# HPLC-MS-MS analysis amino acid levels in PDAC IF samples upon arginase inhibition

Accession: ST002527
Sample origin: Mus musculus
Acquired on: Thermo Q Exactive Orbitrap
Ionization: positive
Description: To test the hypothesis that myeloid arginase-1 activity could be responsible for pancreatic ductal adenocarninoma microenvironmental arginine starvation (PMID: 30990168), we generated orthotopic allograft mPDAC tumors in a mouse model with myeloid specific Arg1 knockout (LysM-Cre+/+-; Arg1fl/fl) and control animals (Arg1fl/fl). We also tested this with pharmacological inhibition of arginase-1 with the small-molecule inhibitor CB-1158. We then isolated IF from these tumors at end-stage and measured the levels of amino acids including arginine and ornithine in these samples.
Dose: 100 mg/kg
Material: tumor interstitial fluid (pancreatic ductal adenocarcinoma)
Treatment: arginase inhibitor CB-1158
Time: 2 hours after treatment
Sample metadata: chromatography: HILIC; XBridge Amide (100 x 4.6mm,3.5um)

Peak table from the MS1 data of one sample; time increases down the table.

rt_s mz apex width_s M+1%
542 62.060 6.3e5 24 -
542 282.050 2.2e5 7 -
542 138.113 1.9e5 14 -
542 404.036 1.3e5 6 -
542 205.119 1.3e5 14 -
542 113.071 9.0e4 26 -
542 465.979 8.7e4 6 -
544 256.028 4.7e5 11 -
544 187.966 4.3e5 11 -
544 205.082 3.9e5 11 -
544 173.021 1.8e5 22 -
544 492.019 1.8e5 9 -
544 245.114 1.5e5 37 -
544 219.917 1.2e5 6 -
544 308.117 1.2e5 19 -
544 285.943 1.1e5 7 -
544 336.008 1.1e5 9 -
544 223.924 9.1e4 6 -
544 392.963 7.3e4 7 -
544 100.112 7.2e4 16 -
544 271.165 5.8e4 9 -
545 279.938 5.9e5 10 -
545 357.005 5.3e5 10 -
545 223.972 5.1e5 20 -
545 283.945 4.8e5 10 -
545 234.928 3.9e5 10 -
545 306.949 3.5e5 11 -
545 381.922 2.9e5 9 -
545 454.982 2.8e5 9 -
545 116.891 2.7e5 11 -
545 294.987 2.7e5 9 -
545 330.963 2.6e5 9 -
545 261.928 2.4e5 9 -
545 349.991 2.3e5 7 -
545 191.982 2.0e5 14 -
545 212.870 1.9e5 9 -
545 195.977 1.9e5 16 -
545 404.925 1.9e5 9 -
545 257.932 1.7e5 9 -
545 193.998 1.7e5 13 -
